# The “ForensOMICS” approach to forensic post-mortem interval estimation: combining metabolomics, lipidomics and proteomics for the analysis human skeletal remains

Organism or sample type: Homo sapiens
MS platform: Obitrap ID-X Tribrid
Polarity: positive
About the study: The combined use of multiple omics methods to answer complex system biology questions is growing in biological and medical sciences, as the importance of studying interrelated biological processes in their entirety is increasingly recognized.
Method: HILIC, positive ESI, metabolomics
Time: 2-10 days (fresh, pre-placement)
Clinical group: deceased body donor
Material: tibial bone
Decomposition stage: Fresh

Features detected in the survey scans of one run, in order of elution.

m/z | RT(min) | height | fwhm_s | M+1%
374.181 | 2.66 | 8.6e4 | 3 | -
230.247 | 2.66 | 8.5e4 | 6 | -
568.733 | 2.66 | 8.5e4 | 3 | -
568.476 | 2.66 | 7.6e4 | 5 | -
583.408 | 2.66 | 5.8e4 | 7 | -
184.985 | 2.66 | 5.3e4 | 6 | -
828.513 | 2.67 | 3.0e5 | 4 | 39
494.811 | 2.67 | 2.2e5 | 8 | -
665.242 | 2.67 | 1.3e5 | 2 | -
329.004 | 2.67 | 1.3e5 | 33 | -
316.186 | 2.67 | 1.2e5 | 5 | -
471.795 | 2.67 | 1.0e5 | 8 | -
603.279 | 2.67 | 9.1e4 | 2 | -
149.023 | 2.67 | 8.9e4 | 35 | -
301.186 | 2.67 | 8.1e4 | 4 | -
280.096 | 2.67 | 6.0e4 | 15 | -
274.273 | 2.68 | 1.9e5 | 3 | -
338.168 | 2.68 | 5.7e4 | 5 | -
201.196 | 2.69 | 8.7e4 | 2 | -
429.212 | 2.69 | 4.6e4 | 2 | -
280.226 | 2.70 | 2.5e5 | 3 | 20
225.123 | 2.70 | 1.9e5 | 4 | -
872.539 | 2.70 | 1.7e5 | 6 | -
648.379 | 2.70 | 1.4e5 | 3 | -
916.566 | 2.70 | 1.4e5 | 5 | -
560.326 | 2.70 | 1.2e5 | 5 | 29
604.352 | 2.70 | 1.1e5 | 4 | -
960.592 | 2.70 | 1.1e5 | 3 | -
265.115 | 2.70 | 5.1e4 | 4 | -
428.248 | 2.70 | 4.9e4 | 5 | -
287.207 | 2.70 | 4.7e4 | 2 | -
197.127 | 2.71 | 2.1e5 | 8 | -
242.149 | 2.71 | 1.1e5 | 4 | -
159.076 | 2.71 | 9.5e4 | 3 | -
115.050 | 2.71 | 7.6e4 | 3 | -
168.123 | 2.71 | 5.9e4 | 2 | -
188.200 | 2.72 | 1.2e5 | 3 | -
516.300 | 2.72 | 1.1e5 | 4 | -
692.404 | 2.72 | 8.8e4 | 4 | 38
211.068 | 2.72 | 7.8e4 | 2 | -
189.052 | 2.72 | 7.3e4 | 3 | -
472.274 | 2.72 | 7.0e4 | 5 | -
138.066 | 2.72 | 6.8e4 | 6 | -
174.112 | 2.72 | 5.2e4 | 3 | -
278.147 | 2.72 | 4.9e4 | 2 | -
130.086 | 2.72 | 4.4e4 | 2 | -
182.190 | 2.73 | 1.7e5 | 3 | -
736.430 | 2.73 | 7.5e4 | 3 | -
144.065 | 2.73 | 7.5e4 | 4 | -
713.007 | 2.73 | 5.4e4 | 6 | -
842.526 | 2.73 | 5.0e4 | 6 | -
923.636 | 2.73 | 4.8e4 | 6 | -
614.482 | 2.73 | 4.4e4 | 6 | -
722.507 | 2.73 | 4.2e4 | 5 | -
532.333 | 2.73 | 4.2e4 | 16 | -
352.147 | 2.74 | 7.0e4 | 4 | -
309.155 | 2.74 | 4.4e4 | 4 | -
298.201 | 2.75 | 1.3e5 | 5 | -
198.127 | 2.75 | 1.1e5 | 4 | -
170.969 | 2.75 | 1.0e5 | 5 | -
375.224 | 2.75 | 9.6e4 | 2 | -
388.219 | 2.75 | 9.3e4 | 3 | -
362.137 | 2.75 | 9.1e4 | 4 | -
452.394 | 2.75 | 7.3e4 | 5 | -
568.029 | 2.75 | 6.5e4 | 4 | -
203.102 | 2.75 | 6.4e4 | 2 | -
239.138 | 2.75 | 6.3e4 | 4 | -
286.175 | 2.75 | 6.0e4 | 3 | -
539.717 | 2.75 | 5.8e4 | 5 | -
110.060 | 2.75 | 5.7e4 | 5 | -
524.451 | 2.75 | 5.6e4 | 6 | -
424.363 | 2.75 | 5.5e4 | 22 | -
804.487 | 2.75 | 5.4e4 | 5 | -
246.242 | 2.75 | 5.1e4 | 3 | -
167.117 | 2.75 | 5.0e4 | 4 | -
880.614 | 2.75 | 4.9e4 | 8 | -
524.002 | 2.75 | 4.8e4 | 6 | -
624.955 | 2.75 | 4.8e4 | 4 | -
655.413 | 2.75 | 4.8e4 | 5 | -
357.238 | 2.75 | 4.7e4 | 2 | -
760.460 | 2.75 | 4.4e4 | 5 | -
612.760 | 2.75 | 4.3e4 | 4 | -
833.637 | 2.75 | 4.1e4 | 8 | -
255.133 | 2.76 | 1.5e5 | 3 | -
155.154 | 2.76 | 7.8e4 | 3 | -
108.080 | 2.77 | 1.7e5 | 4 | -
257.149 | 2.77 | 1.3e5 | 6 | -
349.248 | 2.77 | 7.5e4 | 3 | -
864.532 | 2.77 | 4.2e4 | 5 | -
220.096 | 2.78 | 1.2e5 | 5 | -
199.107 | 2.78 | 1.2e5 | 6 | -
166.086 | 2.78 | 7.7e4 | 6 | -
298.139 | 2.79 | 7.3e4 | 10 | -
120.080 | 2.79 | 7.2e4 | 4 | -
173.092 | 2.79 | 5.8e4 | 5 | -
185.128 | 2.81 | 2.6e5 | 4 | -
427.389 | 2.81 | 1.9e5 | 3 | -
453.270 | 2.81 | 4.3e4 | 3 | -
285.228 | 2.81 | 1.9e5 | 3 | -
357.176 | 2.81 | 1.6e5 | 4 | -
